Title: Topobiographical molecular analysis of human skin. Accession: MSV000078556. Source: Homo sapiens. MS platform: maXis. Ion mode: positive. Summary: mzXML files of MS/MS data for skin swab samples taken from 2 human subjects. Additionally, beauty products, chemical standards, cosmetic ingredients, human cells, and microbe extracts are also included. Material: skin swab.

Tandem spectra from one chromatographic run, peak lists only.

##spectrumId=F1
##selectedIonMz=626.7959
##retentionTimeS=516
mz Intensity
115.111 12
117.091 11
173.153 9
233.176 14
269.722 8
298.734 10
301.213 8
617.792 13
618.132 15
618.472 8
619.118 19
619.454 24
619.787 8
623.480 32
623.807 13
624.147 20
624.796 61
625.130 100

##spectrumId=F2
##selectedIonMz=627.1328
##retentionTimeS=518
mz Intensity
117.090 13
173.153 20
214.152 17
231.192 14
243.176 23
272.195 15
617.797 15
618.132 31
619.115 23
619.452 27
619.790 13
620.773 14
623.475 21
623.814 20
624.144 13
624.794 100
625.131 90
625.463 79

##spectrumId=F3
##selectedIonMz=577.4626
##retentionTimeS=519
mz Intensity
115.075 12
115.111 28
117.090 19
173.154 29
214.158 14
233.179 19
251.192 13
269.716 12
272.183 14
309.212 12
327.759 15
371.105 12
407.301 12
568.934 100
569.437 76
569.935 42
571.411 17
571.910 19

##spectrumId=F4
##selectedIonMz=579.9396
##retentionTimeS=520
mz Intensity
115.112 14
117.090 20
173.152 35
233.173 19
269.721 8
289.237 13
480.388 9
483.360 8
563.547 8
568.936 38
569.437 48
569.938 18
570.430 19
571.411 26
571.919 11
572.420 8
577.447 100
577.950 56

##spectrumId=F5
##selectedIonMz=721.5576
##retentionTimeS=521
mz Intensity
117.092 13
173.154 16
175.132 14
204.146 10
231.192 17
233.178 11
234.177 12
261.203 15
283.263 17
429.283 11
524.356 17
714.196 15
714.863 13
715.199 12
718.950 11
719.648 12
719.879 100
720.054 11

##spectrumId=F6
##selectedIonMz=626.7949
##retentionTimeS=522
mz Intensity
117.091 19
173.155 16
175.131 11
214.156 11
243.175 13
272.195 12
617.796 11
618.139 13
619.117 32
619.451 28
619.787 26
623.142 14
623.478 32
623.814 39
624.145 15
624.477 13
624.796 100
625.128 76

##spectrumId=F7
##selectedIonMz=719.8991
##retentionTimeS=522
mz Intensity
117.091 27
173.153 100
175.131 27
231.196 27
233.170 35
243.176 50
244.171 27
283.261 51
291.215 27
366.131 30
386.301 31
685.664 26
714.538 35
715.202 30
716.187 31
716.519 52
717.362 27
717.506 27

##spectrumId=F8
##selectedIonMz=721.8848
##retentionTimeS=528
mz Intensity
117.092 16
173.153 11
175.130 9
231.196 8
233.176 11
269.722 8
283.261 11
545.359 7
621.419 6
685.434 11
706.726 8
714.205 9
714.537 12
714.875 8
715.846 10
719.651 6
719.882 48
720.213 100

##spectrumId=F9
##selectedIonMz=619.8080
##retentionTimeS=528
mz Intensity
115.111 50
117.092 42
173.154 61
175.133 44
214.156 30
231.195 39
233.176 38
241.200 25
243.179 24
251.186 19
269.719 36
298.742 27
327.759 30
328.262 21
342.257 22
617.469 100
617.805 71
618.136 46

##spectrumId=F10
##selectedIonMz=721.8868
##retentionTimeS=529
mz Intensity
115.110 8
117.090 11
173.153 22
175.133 11
231.193 8
233.173 10
269.720 9
371.237 8
487.318 7
685.438 7
714.205 8
714.538 15
714.683 7
715.208 9
715.544 9
716.521 7
719.879 84
720.215 100

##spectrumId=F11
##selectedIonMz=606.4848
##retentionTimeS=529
mz Intensity
117.091 64
173.155 49
175.130 42
203.161 66
232.184 56
233.172 71
245.145 36
291.213 49
320.738 36
357.779 38
369.788 40
465.334 34
523.382 42
597.949 100
598.456 90
600.939 45
601.772 34
604.096 34

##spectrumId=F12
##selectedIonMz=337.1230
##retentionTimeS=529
mz Intensity
107.966 75
199.093 100
249.268 88

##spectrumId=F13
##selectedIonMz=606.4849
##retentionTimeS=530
mz Intensity
115.111 22
117.090 22
117.117 14
173.152 34
175.132 23
203.166 14
231.196 17
232.178 22
233.175 30
349.270 14
356.772 18
522.222 20
597.952 100
598.460 39
598.959 28
600.431 25
600.935 14
603.523 19

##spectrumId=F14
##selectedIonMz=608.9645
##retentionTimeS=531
mz Intensity
115.110 25
117.090 21
173.153 38
175.133 20
231.194 17
233.173 19
291.219 16
298.736 12
423.365 21
597.956 16
598.462 30
598.951 15
599.461 9
600.434 13
600.934 12
606.467 100
606.971 96
607.103 10

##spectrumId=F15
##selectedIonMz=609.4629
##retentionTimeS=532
mz Intensity
115.110 27
117.091 25
173.154 31
175.131 34
231.195 22
232.187 19
233.171 45
269.717 21
289.229 20
291.218 18
298.740 16
349.259 32
597.957 35
598.458 58
600.434 19
606.469 95
606.970 100
607.468 64

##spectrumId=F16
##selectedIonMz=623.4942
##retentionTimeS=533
mz Intensity
115.111 23
117.091 35
173.154 56
175.132 24
214.156 20
231.195 25
233.173 32
289.237 24
298.741 20
617.466 69
617.799 100
618.138 56
618.471 23
619.120 65
619.454 59
619.788 38
620.124 26
620.777 24

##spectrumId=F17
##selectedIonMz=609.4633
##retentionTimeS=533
mz Intensity
115.109 34
117.089 25
173.152 53
214.154 20
231.195 15
233.174 16
234.180 15
243.175 21
269.722 25
291.218 29
298.736 20
299.240 20
597.951 34
598.457 48
598.956 40
606.465 100
606.971 85
607.466 61

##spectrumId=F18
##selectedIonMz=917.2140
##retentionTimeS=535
mz Intensity
115.110 49
117.091 42
173.152 94
175.132 50
231.196 96
232.196 43
233.173 100
289.235 93
327.765 31
347.286 46
360.262 31
414.827 41
424.331 29
601.431 43
909.662 35
913.746 45
914.755 47
915.012 45

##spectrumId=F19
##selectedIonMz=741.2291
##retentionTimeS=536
mz Intensity
115.109 11
117.092 10
173.153 16
214.154 12
231.191 10
233.174 24
264.276 9
309.274 21
385.805 12
423.996 8
483.364 8
553.915 9
672.536 10
734.558 14
734.989 10
737.632 10
739.227 37
739.563 100

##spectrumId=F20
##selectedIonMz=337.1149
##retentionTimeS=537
mz Intensity
141.105 56
151.096 100
216.927 56
220.003 49
305.172 49
335.306 38

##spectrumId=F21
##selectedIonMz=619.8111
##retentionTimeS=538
mz Intensity
115.112 31
117.090 23
173.153 51
231.194 16
233.174 16
241.199 14
269.719 36
284.213 11
289.234 11
291.217 14
298.741 25
299.244 18
327.759 12
356.783 15
417.987 11
617.471 64
617.801 100
618.134 38

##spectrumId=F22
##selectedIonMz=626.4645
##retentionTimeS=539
mz Intensity
115.111 10
173.153 26
231.198 9
233.174 12
327.755 11
617.464 21
617.803 32
618.139 23
618.471 11
619.119 28
619.452 37
619.788 9
620.120 11
623.144 38
623.480 32
623.812 24
624.148 21
624.796 100

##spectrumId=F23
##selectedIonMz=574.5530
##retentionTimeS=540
mz Intensity
147.995 8
149.025 7
183.067 9
207.114 9
227.205 14
228.209 7
255.229 25
256.234 12
266.964 9
269.245 16
283.261 100
284.265 16
285.260 9
319.287 14
375.353 8
551.008 8
557.518 24
558.534 7

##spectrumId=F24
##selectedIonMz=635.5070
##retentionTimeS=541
mz Intensity
115.112 69
117.088 40
173.154 53
211.090 33
270.222 29
272.200 35
283.259 37
341.263 27
626.087 39
626.440 39
626.974 100
627.474 87
629.486 28
632.104 37
633.148 37
633.421 52
633.488 35
633.579 37

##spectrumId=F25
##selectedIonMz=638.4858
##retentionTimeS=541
mz Intensity
115.111 11
173.152 18
189.161 11
269.717 13
271.207 11
375.934 14
385.801 11
536.401 10
619.468 10
620.642 14
626.972 24
627.142 11
627.473 20
627.976 14
634.983 11
635.488 100
635.991 92
636.487 40

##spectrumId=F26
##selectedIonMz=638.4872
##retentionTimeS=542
mz Intensity
117.091 13
157.122 15
173.153 29
175.134 17
295.259 13
309.282 11
336.778 10
360.243 10
365.139 9
385.813 10
417.313 9
620.632 13
626.973 29
627.479 20
628.485 12
635.488 85
635.990 100
636.491 83

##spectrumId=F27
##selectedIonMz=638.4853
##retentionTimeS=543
mz Intensity
115.073 5
115.111 7
117.094 7
173.152 13
175.132 8
214.156 5
231.194 5
233.175 7
626.975 20
627.478 10
628.477 6
629.450 6
629.954 12
635.489 72
635.567 5
635.993 100
636.494 36
636.630 5

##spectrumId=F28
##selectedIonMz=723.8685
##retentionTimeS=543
mz Intensity
115.111 15
117.091 9
173.152 16
175.129 10
231.197 10
233.175 11
714.536 14
714.883 15
716.188 15
719.875 13
720.211 67
720.546 52
720.879 26
721.218 13
721.319 18
721.529 79
721.864 100
722.199 94

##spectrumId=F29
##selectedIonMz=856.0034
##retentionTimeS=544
mz Intensity
115.073 60
117.092 100
157.120 42
175.131 96
234.171 35
291.211 58
331.209 57
407.305 39
438.793 44
447.283 37
506.328 36
563.371 39
598.456 35
679.464 63
795.538 47
852.267 39
852.618 36
853.572 39

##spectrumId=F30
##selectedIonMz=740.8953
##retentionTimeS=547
mz Intensity
115.075 18
115.112 26
117.092 24
173.153 22
174.159 14
175.134 23
215.150 11
255.164 14
283.262 19
285.838 12
309.278 62
327.757 12
601.454 12
733.548 12
733.875 13
734.217 24
738.545 12
739.224 100

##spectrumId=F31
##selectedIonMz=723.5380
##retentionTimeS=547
mz Intensity
115.111 17
117.091 9
173.152 17
231.197 12
233.175 9
369.255 5
714.217 10
714.537 8
716.516 6
716.862 5
719.878 16
720.213 43
720.549 34
720.878 15
721.217 13
721.323 10
721.530 64
721.866 100

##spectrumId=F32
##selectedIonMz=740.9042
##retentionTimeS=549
mz Intensity
115.110 30
117.091 23
159.142 15
173.153 82
214.152 15
215.158 15
231.195 22
233.174 34
283.265 16
309.276 82
310.280 17
347.284 15
388.265 15
396.943 14
733.877 33
734.222 24
735.212 14
739.225 100

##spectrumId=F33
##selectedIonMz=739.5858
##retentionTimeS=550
mz Intensity
115.110 77
117.092 66
157.118 41
173.156 100
185.132 42
231.195 70
232.195 42
233.172 42
301.225 32
348.280 37
369.253 35
733.560 46
733.883 57
734.229 46
735.531 60
736.198 40
736.874 40
737.438 33

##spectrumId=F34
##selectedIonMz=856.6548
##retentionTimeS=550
mz Intensity
108.085 32
117.090 53
157.128 30
175.131 100
215.159 36
233.177 73
291.218 31
438.285 30
447.287 38
467.307 39
495.331 31
505.323 48
563.370 49
679.460 39
728.496 28
737.496 45
850.623 36
853.584 33

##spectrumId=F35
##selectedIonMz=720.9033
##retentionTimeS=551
mz Intensity
115.110 66
116.114 24
117.091 64
173.153 88
174.153 26
175.133 61
185.135 34
231.194 46
233.175 43
269.719 57
298.750 24
371.237 28
487.322 30
714.202 86
714.538 100
714.868 51
715.849 27
716.199 54

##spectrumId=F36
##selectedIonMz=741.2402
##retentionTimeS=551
mz Intensity
115.112 15
117.093 23
118.093 10
173.152 39
175.131 11
239.146 10
255.164 10
269.716 13
291.217 10
309.278 100
429.280 10
685.357 9
733.889 11
734.673 9
735.528 11
738.070 9
739.229 75
739.562 60

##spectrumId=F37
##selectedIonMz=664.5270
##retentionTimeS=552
mz Intensity
117.091 32
233.174 60
269.721 34
429.277 35
457.676 39
495.265 28
655.997 61
656.509 44
657.508 31
657.743 43
658.245 35
658.473 29
659.714 34
661.569 100
661.833 39
662.176 29
662.491 64
662.579 39

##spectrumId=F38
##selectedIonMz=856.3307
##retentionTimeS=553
mz Intensity
99.078 35
115.075 41
117.090 100
157.122 84
175.132 78
233.175 58
505.337 41
525.341 35
563.375 40
583.385 37
641.429 38
679.454 39
737.503 67
795.541 37
851.621 38
853.591 92
854.568 37
854.613 37

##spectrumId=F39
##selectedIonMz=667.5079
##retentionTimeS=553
mz Intensity
115.110 11
117.092 18
173.155 26
174.157 13
233.171 11
247.169 9
371.236 11
655.993 18
656.502 16
658.470 10
663.832 16
664.023 12
664.448 9
664.512 100
664.663 11
665.011 72
665.506 43
666.008 18

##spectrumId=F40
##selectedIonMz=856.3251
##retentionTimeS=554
mz Intensity
108.085 53
115.074 61
117.089 68
137.107 50
175.131 100
186.123 44
195.145 44
233.173 54
291.211 52
389.252 46
447.292 52
505.330 45
612.412 57
679.450 62
680.462 54
795.534 74
851.948 43
854.588 48

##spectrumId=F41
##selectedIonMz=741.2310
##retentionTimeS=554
mz Intensity
117.088 21
173.153 25
175.132 15
185.135 11
231.197 22
233.177 25
275.196 11
289.233 16
309.277 62
310.281 12
347.281 18
443.857 11
733.551 17
733.886 14
735.865 16
739.225 72
739.565 100
739.728 12

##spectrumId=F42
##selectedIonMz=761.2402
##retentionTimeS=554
mz Intensity
115.114 23
117.091 25
137.107 23
157.121 17
173.157 17
175.131 34
233.171 26
309.230 19
331.201 17
380.252 21
505.329 21
737.500 34
754.566 18
755.867 18
758.571 65
758.913 54
759.232 72
759.561 100

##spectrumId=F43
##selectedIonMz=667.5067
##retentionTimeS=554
mz Intensity
117.089 6
173.155 21
174.156 6
175.134 6
231.194 7
233.175 7
269.719 10
298.736 6
655.994 13
656.499 22
656.993 7
658.475 10
658.969 7
663.825 6
664.509 98
665.011 100
665.217 9
665.512 53

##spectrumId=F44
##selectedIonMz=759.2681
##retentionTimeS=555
mz Intensity
108.085 100
115.075 35
115.109 65
117.089 38
173.152 45
231.198 48
233.175 38
505.327 52
563.373 53
621.416 49
622.419 39
679.460 60
680.458 39
755.212 48
756.232 49
756.541 40
757.534 51
757.593 45

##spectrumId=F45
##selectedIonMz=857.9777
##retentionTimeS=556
mz Intensity
115.074 42
117.091 45
118.097 20
175.133 53
186.125 40
215.165 23
233.172 42
438.282 27
447.293 21
466.330 21
505.332 30
621.415 38
850.304 19
850.966 21
853.588 29
854.592 21
855.972 84
856.301 100

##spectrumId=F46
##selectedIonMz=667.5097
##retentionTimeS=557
mz Intensity
115.112 10
117.090 8
173.153 9
174.153 4
214.153 4
301.220 4
327.760 5
330.745 4
655.991 21
656.498 10
656.997 7
658.474 7
658.981 6
664.511 94
665.011 100
665.514 34

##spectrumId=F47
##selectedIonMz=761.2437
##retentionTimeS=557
mz Intensity
115.074 13
117.092 21
173.149 12
175.133 24
231.195 13
233.174 17
269.722 13
389.254 14
447.285 11
563.376 25
583.896 11
679.460 12
754.876 11
755.222 12
758.577 22
758.913 31
759.237 100
759.567 65

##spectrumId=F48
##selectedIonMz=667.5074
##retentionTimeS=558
mz Intensity
115.112 14
117.091 7
173.152 13
227.198 6
231.196 4
233.174 5
264.265 4
269.720 5
298.743 5
371.238 4
649.671 4
655.998 13
656.502 13
659.712 5
663.821 6
664.510 100
665.011 71
665.512 50

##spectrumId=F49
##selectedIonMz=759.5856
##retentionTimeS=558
mz Intensity
108.084 57
117.091 100
175.134 62
214.148 57
233.176 54
234.179 47
291.221 50
447.293 61
505.334 76
525.348 50
679.465 49
738.510 45
752.894 51
753.244 51
753.572 68
753.918 47
755.211 67
755.539 53

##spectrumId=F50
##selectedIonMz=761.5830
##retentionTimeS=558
mz Intensity
117.090 33
157.122 15
173.154 21
233.173 18
313.195 13
429.281 16
525.349 13
622.426 14
679.455 18
753.896 13
754.218 14
755.542 14
758.570 13
758.906 25
759.080 14
759.233 42
759.568 100
759.906 44

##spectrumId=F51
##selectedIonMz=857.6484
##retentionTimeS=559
mz Intensity
115.074 20
117.090 71
175.133 18
186.124 25
233.173 69
407.298 22
448.298 19
525.347 22
563.371 20
612.432 21
621.425 26
622.416 20
737.502 29
738.506 20
795.538 22
850.980 22
853.581 21
855.970 100

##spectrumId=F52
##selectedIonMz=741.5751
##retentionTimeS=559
mz Intensity
115.112 14
117.090 40
173.154 23
175.133 13
233.174 13
309.276 60
310.279 10
445.318 7
733.876 8
734.518 7
734.561 8
735.195 11
735.549 11
735.885 9
738.640 10
739.230 100
739.562 94
739.897 90

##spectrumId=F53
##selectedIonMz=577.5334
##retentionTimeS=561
mz Intensity
111.113 88
117.087 77
121.098 73
175.140 100
216.924 73
217.106 73
247.060 77
265.210 73
271.200 92
279.231 85
294.279 77
326.320 85
345.204 85
455.230 81
463.355 81
475.312 85
549.041 92
575.916 85

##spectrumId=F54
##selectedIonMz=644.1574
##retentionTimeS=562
mz Intensity
99.079 29
115.075 19
117.090 28
175.130 23
234.181 19
291.216 21
297.287 25
298.730 18
300.712 18
349.995 19
360.949 18
636.811 25
637.148 38
637.474 33
638.465 26
638.793 59
639.469 35
642.489 100

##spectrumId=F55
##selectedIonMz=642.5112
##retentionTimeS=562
mz Intensity
115.075 28
115.111 39
117.090 59
173.152 41
233.175 55
251.186 27
385.801 28
418.658 34
636.808 70
637.144 84
637.487 100
638.460 54
638.802 39
639.141 34
639.468 31
639.982 27
640.433 38
640.946 29

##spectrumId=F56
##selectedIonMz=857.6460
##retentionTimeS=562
mz Intensity
115.076 31
117.091 42
137.104 19
157.120 17
175.130 54
233.173 40
367.263 19
438.282 19
447.291 29
505.335 19
670.451 19
679.469 15
737.493 30
738.502 17
795.541 15
852.287 16
853.587 21
855.972 100

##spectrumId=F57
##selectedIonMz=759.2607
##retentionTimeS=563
mz Intensity
115.080 35
117.089 93
159.135 48
175.131 82
231.192 39
233.174 89
389.247 39
427.310 42
438.791 60
447.291 38
505.332 39
563.376 42
679.462 61
737.485 36
753.565 58
753.889 100
755.531 37
756.207 42

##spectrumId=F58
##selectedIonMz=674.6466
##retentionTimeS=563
mz Intensity
117.090 14
136.121 9
253.191 9
269.254 10
283.261 100
284.267 15
290.289 9
297.281 10
311.291 9
323.901 9
359.945 9
365.135 30
371.101 12
421.948 9
447.292 11
578.438 9
657.595 12
672.531 11

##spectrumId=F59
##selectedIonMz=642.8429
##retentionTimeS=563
mz Intensity
115.111 28
117.091 30
173.153 49
231.191 25
233.173 28
269.718 23
311.231 22
636.819 100
637.151 59
637.487 66
637.831 25
638.155 23
638.463 34
638.796 73
639.142 41
639.472 34
640.446 35
640.483 34

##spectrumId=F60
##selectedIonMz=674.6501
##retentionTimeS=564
mz Intensity
182.091 12
197.970 11
233.175 12
249.133 10
255.153 15
269.712 10
270.220 11
282.714 11
283.262 100
284.263 30
311.291 15
319.248 11
337.107 11
415.807 11
447.303 13
493.841 11
659.463 11
672.505 14
